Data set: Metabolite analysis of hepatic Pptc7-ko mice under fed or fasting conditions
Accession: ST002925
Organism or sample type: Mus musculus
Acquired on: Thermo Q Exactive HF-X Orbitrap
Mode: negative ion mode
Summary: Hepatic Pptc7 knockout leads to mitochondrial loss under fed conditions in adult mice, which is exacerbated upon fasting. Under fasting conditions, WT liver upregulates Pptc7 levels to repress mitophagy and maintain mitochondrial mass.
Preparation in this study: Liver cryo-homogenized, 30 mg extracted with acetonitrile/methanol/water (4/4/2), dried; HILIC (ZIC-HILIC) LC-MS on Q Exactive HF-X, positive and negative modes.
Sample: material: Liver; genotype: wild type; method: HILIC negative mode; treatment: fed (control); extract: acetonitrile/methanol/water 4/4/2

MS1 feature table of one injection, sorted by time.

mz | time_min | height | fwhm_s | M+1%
229.083 | 11.67 | 2.5e6 | 3 | -
87.008 | 11.67 | 2.4e6 | 12 | -
573.220 | 11.67 | 2.3e6 | 3 | 17
147.029 | 11.67 | 2.1e6 | 8 | -
611.175 | 11.67 | 1.9e6 | 3 | 18
168.043 | 11.67 | 1.7e6 | 4 | -
212.962 | 11.67 | 1.6e6 | 4 | -
152.995 | 11.67 | 1.5e6 | 4 | -
430.061 | 11.67 | 1.4e6 | 4 | -
302.101 | 11.67 | 1.2e6 | 3 | -
292.073 | 11.67 | 1.1e6 | 5 | -
436.076 | 11.67 | 1.1e6 | 4 | -
262.963 | 11.67 | 1.1e6 | 4 | -
241.836 | 11.67 | 9.1e5 | 4 | -
307.080 | 11.67 | 8.9e5 | 5 | -
294.993 | 11.67 | 8.3e5 | 4 | -
689.153 | 11.67 | 7.8e5 | 3 | -
315.753 | 11.67 | 7.7e5 | 3 | -
381.042 | 11.67 | 7.5e5 | 4 | -
401.006 | 11.67 | 7.4e5 | 4 | -
208.028 | 11.67 | 7.4e5 | 10 | -
257.043 | 11.67 | 7.4e5 | 3 | -
287.100 | 11.67 | 7.0e5 | 5 | -
359.757 | 11.67 | 6.9e5 | 5 | -
88.039 | 11.68 | 5.7e6 | 16 | -
195.051 | 11.68 | 5.3e6 | 5 | 7
111.008 | 11.68 | 4.2e6 | 11 | 5
115.003 | 11.68 | 4.1e6 | 9 | 5
173.009 | 11.68 | 2.1e6 | 6 | -
132.029 | 11.68 | 2.1e6 | 4 | -
146.045 | 11.68 | 1.7e6 | 5 | -
188.962 | 11.68 | 1.5e6 | 6 | -
236.988 | 11.68 | 1.3e6 | 4 | -
275.017 | 11.68 | 9.1e5 | 4 | -
490.028 | 11.68 | 8.5e5 | 5 | -
195.905 | 11.69 | 3.0e6 | 7 | 9
203.067 | 11.69 | 1.7e6 | 5 | -
129.019 | 11.69 | 1.6e6 | 7 | -
192.911 | 11.69 | 1.1e6 | 5 | -
266.940 | 11.69 | 6.7e5 | 5 | -
132.914 | 11.69 | 6.5e5 | 5 | -
116.928 | 11.70 | 2.8e6 | 5 | -
314.888 | 11.70 | 1.5e6 | 5 | -
468.846 | 11.71 | 7.1e5 | 3 | 25
210.931 | 11.72 | 2.2e6 | 4 | -
209.934 | 11.72 | 6.5e5 | 4 | -
236.953 | 11.73 | 1.6e6 | 4 | 19
286.912 | 11.73 | 1.5e6 | 4 | -
237.950 | 11.73 | 9.7e5 | 4 | -
140.985 | 11.73 | 9.0e5 | 38 | -
412.825 | 11.73 | 7.4e5 | 6 | 28
288.909 | 11.73 | 7.1e5 | 3 | -
234.921 | 11.74 | 3.9e6 | 7 | -
391.909 | 11.74 | 3.5e6 | 3 | 22
293.891 | 11.74 | 2.3e6 | 6 | 5
665.216 | 11.74 | 2.2e6 | 5 | 23
728.212 | 11.74 | 2.2e6 | 3 | 33
311.902 | 11.74 | 2.1e6 | 6 | -
314.930 | 11.74 | 1.9e6 | 4 | -
430.836 | 11.74 | 1.8e6 | 6 | 34
294.889 | 11.74 | 1.2e6 | 6 | -
315.927 | 11.74 | 1.2e6 | 3 | -
91.029 | 11.74 | 1.1e6 | 14 | -
312.899 | 11.74 | 1.1e6 | 5 | -
508.813 | 11.74 | 9.3e5 | 5 | 33
442.018 | 11.74 | 8.1e5 | 4 | -
469.886 | 11.74 | 8.1e5 | 3 | 31
232.903 | 11.74 | 6.6e5 | 7 | -
357.000 | 11.75 | 1.1e6 | 5 | -
230.530 | 11.75 | 8.8e5 | 4 | 20
96.975 | 11.76 | 1.1e6 | 6 | -
200.056 | 11.77 | 1.6e6 | 5 | 9
293.945 | 11.77 | 7.2e5 | 9 | -
155.124 | 11.77 | 6.8e5 | 3 | -
154.876 | 11.78 | 1.3e6 | 3 | -
172.810 | 11.78 | 1.0e6 | 3 | -
174.961 | 11.78 | 1.0e6 | 7 | -
372.867 | 11.78 | 8.7e5 | 5 | -
140.908 | 11.78 | 7.8e5 | 3 | -
258.038 | 11.78 | 6.9e5 | 3 | -
310.957 | 11.78 | 6.6e5 | 9 | -
174.954 | 11.79 | 5.5e6 | 7 | -
233.978 | 11.79 | 1.2e6 | 9 | 23
157.120 | 11.79 | 9.1e5 | 2 | -
114.935 | 11.79 | 7.1e5 | 13 | -
162.939 | 11.80 | 4.7e6 | 7 | -
428.027 | 11.80 | 2.4e6 | 4 | 10
487.101 | 11.80 | 1.6e6 | 3 | 16
547.122 | 11.80 | 1.2e6 | 3 | 19
585.078 | 11.80 | 9.0e5 | 4 | -
333.029 | 11.81 | 4.7e6 | 5 | 26
334.026 | 11.81 | 2.0e6 | 5 | 33
667.065 | 11.81 | 1.8e6 | 4 | 32
705.021 | 11.81 | 1.4e6 | 5 | 27
742.070 | 11.81 | 6.8e5 | 3 | -
306.067 | 11.82 | 3.4e6 | 3 | 24
316.060 | 11.82 | 3.2e6 | 3 | 25
633.127 | 11.82 | 9.3e5 | 4 | 33
272.089 | 11.82 | 7.8e5 | 4 | -
677.061 | 11.82 | 7.2e5 | 2 | 67
687.057 | 11.83 | 4.9e6 | 4 | 26
335.038 | 11.83 | 4.0e6 | 3 | 25
325.045 | 11.83 | 3.2e6 | 3 | 25
342.017 | 11.83 | 8.3e5 | 3 | -
430.008 | 11.83 | 8.2e5 | 3 | 25
304.061 | 11.83 | 8.2e5 | 3 | -
336.036 | 11.83 | 8.1e5 | 2 | -
235.974 | 11.83 | 7.6e5 | 9 | -
671.085 | 11.83 | 7.4e5 | 3 | 26
725.013 | 11.84 | 3.2e6 | 3 | 26
344.023 | 11.84 | 2.7e6 | 3 | 23
709.041 | 11.84 | 7.0e5 | 3 | 27
822.991 | 11.85 | 7.3e5 | 4 | 28
139.975 | 11.86 | 1.6e6 | 5 | -
85.003 | 11.86 | 7.2e5 | 63 | -
116.025 | 11.87 | 1.4e6 | 9 | -
79.956 | 11.89 | 8.8e5 | 2 | -
116.025 | 11.90 | 1.1e6 | 7 | -
187.001 | 11.90 | 9.4e5 | 10 | -
526.834 | 11.90 | 8.0e5 | 8 | -
157.026 | 11.91 | 3.7e6 | 8 | -
88.039 | 11.91 | 3.4e6 | 2 | -
270.935 | 11.91 | 2.4e6 | 19 | -
330.880 | 11.91 | 2.2e6 | 10 | -
368.912 | 11.91 | 1.9e6 | 14 | 15
466.889 | 11.91 | 1.8e6 | 11 | 18
428.857 | 11.91 | 1.5e6 | 9 | 13
310.935 | 11.91 | 1.3e6 | 9 | -
564.867 | 11.91 | 1.2e6 | 10 | 15
506.889 | 11.91 | 1.1e6 | 7 | -
157.094 | 11.91 | 1.1e6 | 5 | -
308.891 | 11.91 | 9.5e5 | 10 | -
534.924 | 11.91 | 9.5e5 | 7 | -
602.823 | 11.91 | 9.2e5 | 9 | -
330.956 | 11.91 | 8.3e5 | 20 | -
435.952 | 11.91 | 8.3e5 | 10 | -
428.878 | 11.91 | 7.2e5 | 18 | -
390.901 | 11.91 | 6.8e5 | 10 | -
646.877 | 11.92 | 4.6e6 | 6 | -
156.952 | 11.92 | 3.0e6 | 3 | -
453.924 | 11.92 | 1.2e6 | 6 | -
292.924 | 11.92 | 1.2e6 | 14 | -
686.812 | 11.92 | 1.0e6 | 5 | -
552.897 | 11.92 | 6.8e5 | 5 | -
588.834 | 11.92 | 6.5e5 | 6 | -
408.912 | 11.93 | 1.7e6 | 8 | -
338.930 | 11.93 | 8.9e5 | 7 | -
406.868 | 11.94 | 1.7e6 | 10 | -
504.845 | 11.94 | 1.0e6 | 10 | 20
355.920 | 11.94 | 9.4e5 | 7 | -
353.210 | 11.94 | 7.7e5 | 9 | -
532.926 | 11.95 | 3.3e6 | 7 | -
139.975 | 11.95 | 2.5e6 | 6 | -
648.877 | 11.95 | 1.9e6 | 6 | -
436.946 | 11.95 | 1.8e6 | 10 | 11
744.854 | 11.95 | 1.7e6 | 5 | 16
338.969 | 11.95 | 1.5e6 | 13 | -
630.903 | 11.95 | 1.4e6 | 7 | 24
454.919 | 11.95 | 1.1e6 | 6 | -
356.940 | 11.95 | 9.2e5 | 7 | -
647.880 | 11.95 | 9.1e5 | 6 | -
453.897 | 11.95 | 7.3e5 | 7 | 33
91.029 | 11.96 | 9.2e5 | 4 | -
132.946 | 11.96 | 8.7e5 | 14 | -
157.474 | 11.96 | 6.9e5 | 10 | -
88.039 | 11.99 | 3.6e6 | 11 | -
157.475 | 12.00 | 7.9e5 | 5 | -
156.508 | 12.00 | 7.8e5 | 13 | -
91.029 | 12.01 | 9.6e5 | 3 | -
156.886 | 12.03 | 8.2e5 | 11 | -
156.956 | 12.04 | 1.3e6 | 5 | -
390.894 | 12.04 | 7.1e5 | 8 | -
162.939 | 12.05 | 2.8e6 | 10 | -
337.975 | 12.05 | 8.5e5 | 14 | -
516.951 | 12.06 | 1.2e6 | 8 | 14
154.876 | 12.09 | 1.1e6 | 8 | -
157.121 | 12.09 | 9.0e5 | 5 | -
155.125 | 12.09 | 6.4e5 | 10 | -
418.975 | 12.10 | 4.8e6 | 7 | 11
141.123 | 12.10 | 4.1e6 | 7 | -
91.029 | 12.10 | 9.8e5 | 7 | -
598.955 | 12.10 | 7.2e5 | 6 | -
500.978 | 12.11 | 2.2e6 | 5 | 11
298.932 | 12.11 | 8.8e5 | 8 | -
278.986 | 12.11 | 7.8e5 | 9 | -
276.943 | 12.12 | 1.3e6 | 9 | -
374.920 | 12.12 | 1.2e6 | 8 | 15
582.981 | 12.12 | 1.0e6 | 5 | 17
282.958 | 12.12 | 9.4e5 | 7 | -
122.021 | 12.12 | 9.1e5 | 12 | -
360.990 | 12.12 | 9.0e5 | 8 | -
194.940 | 12.12 | 8.0e5 | 13 | -
254.961 | 12.13 | 4.4e6 | 555 | -
469.030 | 12.13 | 3.8e6 | 5 | 13
485.004 | 12.13 | 3.6e6 | 6 | 14
101.024 | 12.13 | 3.2e6 | 47 | -
178.972 | 12.13 | 3.2e6 | 13 | -
88.039 | 12.13 | 3.1e6 | 32 | -
567.007 | 12.13 | 1.4e6 | 5 | 13
358.946 | 12.13 | 1.3e6 | 7 | 10
551.033 | 12.13 | 1.2e6 | 5 | 24
263.013 | 12.13 | 1.1e6 | 7 | -
116.972 | 12.13 | 9.5e5 | 11 | -
260.976 | 12.13 | 9.0e5 | 9 | -
456.923 | 12.13 | 7.5e5 | 7 | -
99.005 | 12.14 | 1.9e6 | 12 | -
181.009 | 12.14 | 1.5e6 | 8 | -
345.016 | 12.14 | 1.0e6 | 6 | -
141.124 | 12.16 | 5.5e6 | 3 | 4
140.606 | 12.17 | 6.9e5 | 8 | -
141.427 | 12.17 | 6.7e5 | 7 | -
141.049 | 12.19 | 1.3e6 | 4 | -
82.953 | 12.25 | 1.7e6 | 6 | -
154.876 | 12.33 | 1.2e6 | 11 | -
387.118 | 12.33 | 1.1e6 | 5 | 16
202.939 | 12.37 | 2.2e6 | 12 | -
96.975 | 12.37 | 1.6e6 | 106 | -
306.077 | 12.37 | 7.5e5 | 138 | -
172.810 | 12.38 | 1.0e6 | 10 | -
204.936 | 12.38 | 9.0e5 | 12 | -
330.902 | 12.42 | 1.2e6 | 28 | -
140.908 | 12.43 | 1.1e6 | 5 | -
221.060 | 12.43 | 6.5e5 | 7 | -
82.953 | 12.46 | 2.1e6 | 6 | -
133.013 | 12.46 | 1.6e6 | 14 | 7
124.001 | 12.49 | 1.2e6 | 21 | -
174.947 | 12.50 | 2.5e6 | 109 | -
76.969 | 12.50 | 8.7e5 | 16 | -
82.953 | 12.52 | 2.5e6 | 4 | -
76.969 | 12.56 | 9.1e5 | 4 | -
91.029 | 12.57 | 1.3e6 | 158 | -
140.986 | 12.57 | 1.2e6 | 7 | -
82.953 | 12.58 | 2.7e6 | 3 | -
155.946 | 12.58 | 2.3e6 | 25 | -
88.039 | 12.67 | 2.8e6 | 14 | -
127.000 | 12.76 | 1.1e6 | 42 | -
155.946 | 12.77 | 2.3e6 | 19 | -
140.985 | 12.78 | 1.2e6 | 3 | -
79.956 | 12.79 | 6.8e5 | 14 | -
172.810 | 12.84 | 1.2e6 | 3 | -
154.876 | 12.84 | 1.2e6 | 3 | -
140.908 | 12.84 | 1.2e6 | 3 | -
101.024 | 12.84 | 2.6e6 | 14 | -
295.967 | 12.85 | 1.8e6 | 4 | -
78.958 | 12.86 | 5.6e6 | 6 | -
217.989 | 12.86 | 2.4e6 | 5 | -
222.015 | 12.86 | 2.1e6 | 4 | -
88.039 | 12.90 | 2.8e6 | 16 | -
136.990 | 12.91 | 2.0e6 | 49 | -
140.986 | 12.94 | 1.2e6 | 13 | -
116.025 | 12.98 | 1.0e6 | 25 | -
154.875 | 12.98 | 7.4e5 | 3 | -
155.125 | 12.98 | 7.4e5 | 6 | -
172.809 | 12.98 | 7.1e5 | 3 | -
76.969 | 12.99 | 1.1e6 | 22 | -
101.023 | 13.04 | 2.3e6 | 3 | -
133.013 | 13.04 | 2.3e6 | 23 | 5
154.027 | 13.04 | 8.2e5 | 5 | -
140.986 | 13.06 | 1.0e6 | 3 | -
155.946 | 13.07 | 2.5e6 | 13 | -
101.024 | 13.08 | 2.3e6 | 4 | -
252.924 | 13.12 | 1.3e6 | 128 | -
133.013 | 13.15 | 2.3e6 | 8 | -
154.965 | 13.16 | 7.1e5 | 25 | -
172.915 | 13.16 | 7.0e5 | 24 | -
76.969 | 13.21 | 1.1e6 | 17 | -
234.914 | 13.21 | 7.7e5 | 72 | -
79.956 | 13.21 | 7.0e5 | 2 | -
88.039 | 13.23 | 2.5e6 | 7 | -
130.957 | 13.25 | 6.4e5 | 45 | -
88.039 | 13.26 | 2.5e6 | 3 | -
116.928 | 13.27 | 8.9e5 | 80 | -
101.024 | 13.28 | 2.4e6 | 10 | -
84.950 | 13.34 | 1.5e6 | 50 | -
154.965 | 13.35 | 7.2e5 | 19 | -
141.124 | 13.35 | 7.1e5 | 8 | -
172.917 | 13.35 | 6.9e5 | 12 | -
140.985 | 13.36 | 1.2e6 | 6 | -
143.991 | 13.36 | 1.0e6 | 88 | -
101.024 | 13.37 | 2.3e6 | 7 | -
155.038 | 13.37 | 6.4e5 | 14 | -
194.058 | 13.39 | 1.0e6 | 6 | -
133.013 | 13.40 | 2.2e6 | 16 | -
154.875 | 13.41 | 1.7e6 | 3 | -
172.809 | 13.41 | 1.6e6 | 3 | -
173.103 | 13.41 | 1.6e6 | 3 | -
155.125 | 13.41 | 1.6e6 | 3 | -
141.124 | 13.41 | 8.4e5 | 3 | -
140.907 | 13.41 | 8.3e5 | 3 | -
232.693 | 13.41 | 8.2e5 | 3 | -
233.153 | 13.41 | 8.1e5 | 3 | -
96.969 | 13.43 | 3.3e6 | 20 | -
79.956 | 13.48 | 1.4e6 | 7 | -
124.007 | 13.48 | 1.1e6 | 15 | -
88.039 | 13.49 | 2.2e6 | 7 | -
133.013 | 13.51 | 2.2e6 | 27 | -
95.979 | 13.57 | 1.4e6 | 79 | -
172.914 | 13.57 | 7.0e5 | 10 | -
101.024 | 13.58 | 2.2e6 | 7 | -
194.906 | 13.58 | 1.1e6 | 173 | -
88.039 | 13.59 | 2.1e6 | 2 | 6
136.935 | 13.59 | 6.5e5 | 21 | -
155.037 | 13.61 | 6.6e5 | 6 | -
173.000 | 13.61 | 6.5e5 | 9 | -
88.039 | 13.63 | 2.2e6 | 8 | -
120.037 | 13.65 | 1.4e6 | 111 | -
76.969 | 13.70 | 1.2e6 | 27 | -
101.024 | 13.71 | 2.1e6 | 7 | -
87.008 | 13.71 | 6.6e5 | 67 | -
128.034 | 13.72 | 8.6e5 | 16 | -
154.875 | 13.74 | 1.9e6 | 11 | -
172.809 | 13.74 | 1.8e6 | 11 | -
232.693 | 13.74 | 9.5e5 | 11 | -
136.990 | 13.79 | 2.5e6 | 56 | -
88.039 | 13.81 | 2.3e6 | 15 | -
101.023 | 13.81 | 2.0e6 | 3 | -
140.985 | 13.81 | 1.3e6 | 17 | -
116.928 | 13.81 | 8.2e5 | 130 | -
156.990 | 13.82 | 4.7e6 | 17 | -
154.966 | 13.82 | 7.9e5 | 18 | -
172.916 | 13.82 | 7.8e5 | 19 | -
192.043 | 13.86 | 1.8e6 | 7 | -
101.023 | 13.86 | 1.9e6 | 8 | -
95.979 | 13.89 | 1.4e6 | 16 | -
84.950 | 13.95 | 1.7e6 | 27 | -
95.979 | 13.95 | 1.3e6 | 4 | -
133.013 | 13.99 | 1.8e6 | 30 | -
96.969 | 14.03 | 2.8e6 | 20 | -
76.969 | 14.03 | 1.3e6 | 7 | -
191.019 | 14.03 | 6.6e5 | 223 | -
140.985 | 14.04 | 1.2e6 | 10 | -
396.865 | 14.08 | 9.5e5 | 107 | -
155.036 | 14.08 | 8.6e5 | 22 | -
76.969 | 14.11 | 1.3e6 | 21 | -
128.034 | 14.17 | 9.4e5 | 43 | -
155.037 | 14.21 | 7.5e5 | 7 | -
136.990 | 14.24 | 2.5e6 | 23 | -
95.979 | 14.24 | 1.4e6 | 13 | -
101.023 | 14.25 | 1.8e6 | 5 | -
84.950 | 14.26 | 1.7e6 | 73 | -
154.965 | 14.26 | 6.9e5 | 3 | -
140.985 | 14.27 | 1.4e6 | 11 | -
168.042 | 14.28 | 5.6e6 | 7 | 4
103.039 | 14.29 | 6.4e5 | 18 | -
136.990 | 14.30 | 2.4e6 | 5 | -
101.023 | 14.32 | 1.7e6 | 3 | -
155.038 | 14.35 | 7.7e5 | 15 | -
172.997 | 14.37 | 6.5e5 | 4 | -
136.990 | 14.38 | 2.6e6 | 7 | -
120.037 | 14.38 | 1.2e6 | 23 | -
154.967 | 14.38 | 8.3e5 | 10 | -
140.985 | 14.39 | 1.4e6 | 9 | -
154.966 | 14.39 | 8.7e5 | 25 | -
172.916 | 14.40 | 7.9e5 | 20 | -
88.039 | 14.46 | 2.0e6 | 19 | -
140.985 | 14.47 | 1.3e6 | 5 | -
101.023 | 14.55 | 1.8e6 | 6 | -
140.985 | 14.55 | 1.3e6 | 7 | -
134.046 | 14.56 | 9.8e5 | 20 | -
133.013 | 14.57 | 1.6e6 | 101 | -
76.969 | 14.57 | 1.3e6 | 10 | -
101.023 | 14.60 | 1.7e6 | 2 | -
96.969 | 14.62 | 2.1e6 | 15 | -
101.023 | 14.67 | 1.9e6 | 4 | -
88.039 | 14.68 | 2.3e6 | 5 | -
128.034 | 14.69 | 1.0e6 | 163 | -
155.037 | 14.73 | 8.5e5 | 10 | -
336.899 | 14.74 | 2.6e6 | 513 | -
451.875 | 14.75 | 8.9e5 | 142 | -
474.841 | 14.75 | 8.6e5 | 84 | 39
136.990 | 14.78 | 2.6e6 | 8 | -
172.914 | 14.79 | 7.4e5 | 13 | -
154.966 | 14.80 | 1.0e6 | 20 | -
91.029 | 14.81 | 1.2e6 | 3 | -
76.969 | 14.81 | 1.3e6 | 8 | -
96.969 | 14.82 | 1.9e6 | 29 | -
91.029 | 14.89 | 1.3e6 | 34 | -
73.029 | 14.89 | 1.2e6 | 346 | -
155.129 | 14.89 | 9.6e5 | 4 | -
155.038 | 14.90 | 8.2e5 | 9 | -
173.001 | 14.91 | 7.3e5 | 9 | -
76.969 | 14.93 | 1.3e6 | 4 | -
140.985 | 14.99 | 1.3e6 | 5 | -
82.953 | 15.00 | 4.8e6 | 151 | -
87.008 | 15.00 | 6.7e5 | 60 | -
120.037 | 15.01 | 1.3e6 | 59 | -
101.024 | 15.03 | 1.9e6 | 24 | -
155.036 | 15.03 | 8.7e5 | 11 | -
172.998 | 15.03 | 8.1e5 | 11 | -
469.886 | 15.15 | 3.5e6 | 498 | -
155.038 | 15.18 | 8.9e5 | 14 | -
173.000 | 15.18 | 7.8e5 | 13 | -
124.007 | 15.19 | 7.5e5 | 26 | -
101.024 | 15.21 | 1.8e6 | 9 | -
76.969 | 15.26 | 1.4e6 | 6 | -
82.953 | 15.35 | 4.7e6 | 65 | -
155.946 | 15.35 | 3.1e6 | 447 | -
140.985 | 15.35 | 1.5e6 | 18 | -
88.039 | 15.41 | 2.5e6 | 42 | -
136.990 | 15.42 | 2.9e6 | 58 | -
